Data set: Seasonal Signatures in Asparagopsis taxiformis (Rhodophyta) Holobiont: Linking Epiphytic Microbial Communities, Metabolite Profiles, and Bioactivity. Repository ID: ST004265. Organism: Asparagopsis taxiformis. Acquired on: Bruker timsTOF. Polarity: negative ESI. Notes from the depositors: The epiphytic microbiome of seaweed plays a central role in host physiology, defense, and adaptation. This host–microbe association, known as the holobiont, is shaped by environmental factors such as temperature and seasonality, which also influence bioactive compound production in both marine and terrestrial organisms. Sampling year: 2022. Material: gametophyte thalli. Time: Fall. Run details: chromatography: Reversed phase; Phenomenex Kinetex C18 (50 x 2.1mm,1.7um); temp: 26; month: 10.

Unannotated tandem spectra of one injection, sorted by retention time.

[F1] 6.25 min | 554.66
{"productMz": [126.90, 312.82, 172.84, 310.82],
 "y": [100, 31, 19, 15]}

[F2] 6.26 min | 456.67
{"productMz": [126.91],
 "y": [100]}

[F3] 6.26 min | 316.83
{"productMz": [316.74],
 "y": [100]}

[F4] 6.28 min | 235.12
{"productMz": [235.14, 177.09],
 "y": [100, 83]}

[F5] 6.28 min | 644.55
{"productMz": [414.71, 126.90, 412.71, 410.72, 416.71, 414.69, 492.61, 240.75, 416.69],
 "y": [100, 89, 60, 15, 15, 15, 14, 12, 12]}

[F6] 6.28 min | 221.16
{"productMz": [221.16],
 "y": [100]}

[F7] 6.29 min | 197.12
{"productMz": [153.13],
 "y": [100]}

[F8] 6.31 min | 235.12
{"productMz": [177.09, 235.12],
 "y": [100, 74]}

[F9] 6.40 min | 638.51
{"productMz": [126.91, 239.22, 402.74, 441.37, 451.66],
 "y": [100, 10, 10, 9, 9]}

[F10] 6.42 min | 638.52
{"productMz": [126.90, 252.75, 228.81, 242.90, 242.74],
 "y": [100, 17, 15, 11, 11]}

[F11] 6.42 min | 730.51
{"productMz": [216.83, 126.91, 328.89, 408.83, 218.83, 286.90, 296.76, 326.89, 351.06, 288.91, 170.84, 172.84],
 "y": [100, 93, 42, 30, 27, 23, 23, 23, 23, 22, 19, 19]}

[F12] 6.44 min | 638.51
{"productMz": [126.91, 298.90],
 "y": [100, 8]}

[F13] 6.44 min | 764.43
{"productMz": [640.51, 638.51, 558.59, 478.68, 480.68, 126.91, 636.52, 398.75, 556.59, 396.75, 476.68, 642.51, 639.52, 560.59, 476.66, 214.84, 637.52, 482.67, 559.59, 216.83, 546.59, 557.60, 440.75, 479.68, 380.83, 399.76, 218.83, 400.74],
 "y": [100, 92, 57, 51, 40, 24, 23, 22, 20, 19, 18, 13, 13, 12, 8, 7, 7, 7, 7, 6, 6, 5, 5, 5, 4, 4, 4, 4]}

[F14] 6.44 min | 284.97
{"productMz": [284.97],
 "y": [100]}

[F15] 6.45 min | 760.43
{"productMz": [636.52, 638.51, 556.59, 476.68, 554.59, 634.51, 478.68, 126.91, 394.75, 558.58, 396.75, 474.68, 636.48, 555.59, 635.53, 637.51, 398.75, 544.59, 480.67, 214.84, 442.76, 639.50, 442.74, 438.75, 470.73, 198.95, 216.83, 636.46],
 "y": [100, 77, 58, 45, 43, 36, 35, 24, 21, 16, 16, 11, 9, 8, 8, 8, 7, 7, 7, 6, 6, 6, 5, 5, 5, 5, 5, 5]}

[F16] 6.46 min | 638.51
{"productMz": [126.90, 388.75],
 "y": [100, 26]}

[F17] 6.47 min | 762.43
{"productMz": [638.51, 636.52, 478.68, 556.59, 640.51, 558.59, 476.68, 216.83, 554.59, 480.68, 396.75, 398.75, 637.52, 126.90, 440.74, 522.67, 639.51, 442.76, 394.76, 634.52, 557.59, 361.83, 479.68, 560.58, 218.83, 360.82, 318.84, 474.68],
 "y": [100, 81, 58, 56, 42, 39, 33, 18, 16, 16, 15, 15, 11, 9, 9, 9, 8, 6, 6, 6, 6, 5, 5, 5, 5, 5, 5, 5]}

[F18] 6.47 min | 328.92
{"productMz": [172.84],
 "y": [100]}

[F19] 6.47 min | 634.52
{"productMz": [126.91, 172.99, 233.00],
 "y": [100, 17, 13]}

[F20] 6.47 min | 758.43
{"productMz": [636.52, 634.52, 554.59, 556.59, 476.68, 126.90, 474.68, 632.52, 396.75, 478.68, 552.60, 394.75, 635.52, 520.67, 216.83, 359.83, 214.83, 597.57, 438.75, 228.82, 395.75, 230.81, 475.68],
 "y": [100, 82, 66, 52, 43, 39, 25, 24, 24, 20, 19, 17, 13, 12, 10, 9, 9, 7, 7, 6, 6, 5, 5]}

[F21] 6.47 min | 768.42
{"productMz": [642.51, 560.59, 640.51, 398.75, 126.91, 558.58, 480.68, 400.75, 562.58, 482.67, 643.51, 478.68, 641.51, 644.50, 561.58, 218.83, 363.82, 442.74, 524.67, 563.60, 638.98, 396.76, 559.58, 214.84, 481.68, 494.65, 548.59],
 "y": [100, 53, 48, 33, 27, 21, 19, 18, 18, 17, 16, 15, 12, 12, 12, 11, 9, 9, 9, 7, 7, 7, 7, 7, 7, 7, 6]}

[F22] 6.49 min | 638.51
{"productMz": [126.90, 314.69, 557.58, 309.95],
 "y": [100, 13, 10, 9]}

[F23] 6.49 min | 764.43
{"productMz": [638.51, 640.51, 558.59, 478.68, 636.52, 480.68, 556.59, 398.75, 560.59, 476.67, 396.75, 642.51, 639.52, 126.90, 479.68, 216.83, 554.59, 546.59, 442.74, 482.67, 559.59, 444.76, 562.59, 214.83, 360.82, 557.59],
 "y": [100, 65, 58, 35, 30, 30, 29, 19, 15, 14, 13, 12, 12, 10, 8, 8, 7, 7, 7, 6, 6, 5, 4, 4, 4, 4]}

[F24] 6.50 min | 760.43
{"productMz": [636.52, 638.51, 556.59, 554.59, 634.52, 476.68, 478.68, 396.75, 474.68, 558.59, 126.91, 635.52, 394.76, 634.49, 637.52, 216.83, 480.67, 360.81, 544.58, 442.75, 398.76, 520.67, 553.59, 440.74, 475.69, 555.59],
 "y": [100, 70, 55, 51, 36, 35, 30, 24, 21, 19, 14, 12, 12, 11, 7, 6, 6, 6, 5, 5, 5, 5, 5, 4, 4, 4]}

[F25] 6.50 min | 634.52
{"productMz": [126.91, 326.84],
 "y": [100, 10]}

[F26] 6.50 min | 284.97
{"productMz": [201.90],
 "y": [100]}

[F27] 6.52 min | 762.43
{"productMz": [638.51, 636.52, 556.59, 640.51, 558.59, 476.68, 478.68, 554.59, 126.91, 396.76, 480.68, 639.52, 634.52, 637.51, 442.76, 216.83, 398.75, 638.48, 477.68, 522.67, 394.76, 218.83, 636.48, 214.83, 400.74, 542.59, 559.59, 172.84],
 "y": [100, 94, 67, 59, 47, 44, 41, 30, 30, 21, 16, 14, 14, 13, 12, 12, 11, 11, 10, 10, 9, 9, 8, 8, 7, 6, 6, 6]}

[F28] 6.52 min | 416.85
{"productMz": [126.91, 284.74, 416.85, 286.74],
 "y": [100, 8, 8, 6]}

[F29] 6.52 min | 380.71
{"productMz": [126.91, 380.72],
 "y": [100, 17]}

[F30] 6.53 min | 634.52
{"productMz": [126.91, 392.74],
 "y": [100, 9]}

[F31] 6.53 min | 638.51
{"productMz": [126.91, 202.09, 556.57, 426.67],
 "y": [100, 12, 12, 12]}

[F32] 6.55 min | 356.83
{"productMz": [292.77],
 "y": [100]}

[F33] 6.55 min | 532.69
{"productMz": [126.90, 158.84, 218.89, 236.91],
 "y": [100, 13, 9, 9]}

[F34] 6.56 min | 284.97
{"productMz": [180.83],
 "y": [100]}

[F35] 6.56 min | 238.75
{"productMz": [238.75, 223.03],
 "y": [100, 82]}

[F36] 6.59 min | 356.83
{"productMz": [292.76],
 "y": [100]}

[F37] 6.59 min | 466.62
{"productMz": [126.91],
 "y": [100]}

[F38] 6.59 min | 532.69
{"productMz": [126.91, 160.83],
 "y": [100, 12]}

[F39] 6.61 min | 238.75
{"productMz": [238.75, 221.07],
 "y": [100, 85]}

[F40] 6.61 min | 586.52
{"productMz": [126.91, 356.88, 162.92],
 "y": [100, 11, 11]}

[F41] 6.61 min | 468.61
{"productMz": [126.90, 119.05],
 "y": [100, 27]}

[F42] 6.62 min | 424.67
{"productMz": [126.91, 288.73],
 "y": [100, 32]}

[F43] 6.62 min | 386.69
{"productMz": [266.00],
 "y": [100]}

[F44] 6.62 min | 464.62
{"productMz": [126.91],
 "y": [100]}

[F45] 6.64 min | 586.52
{"productMz": [126.91, 506.67, 162.92, 160.92, 184.87, 120.91],
 "y": [100, 13, 9, 8, 8, 7]}

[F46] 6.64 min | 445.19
{"productMz": [282.83, 126.91, 126.90],
 "y": [100, 66, 64]}

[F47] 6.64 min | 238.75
{"productMz": [238.75],
 "y": [100]}

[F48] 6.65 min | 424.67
{"productMz": [126.91, 279.18],
 "y": [100, 28]}

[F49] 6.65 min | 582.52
{"productMz": [126.90],
 "y": [100]}

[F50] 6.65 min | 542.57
{"productMz": [126.91, 238.75],
 "y": [100, 10]}

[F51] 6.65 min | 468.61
{"productMz": [126.91, 285.07, 194.08],
 "y": [100, 13, 9]}
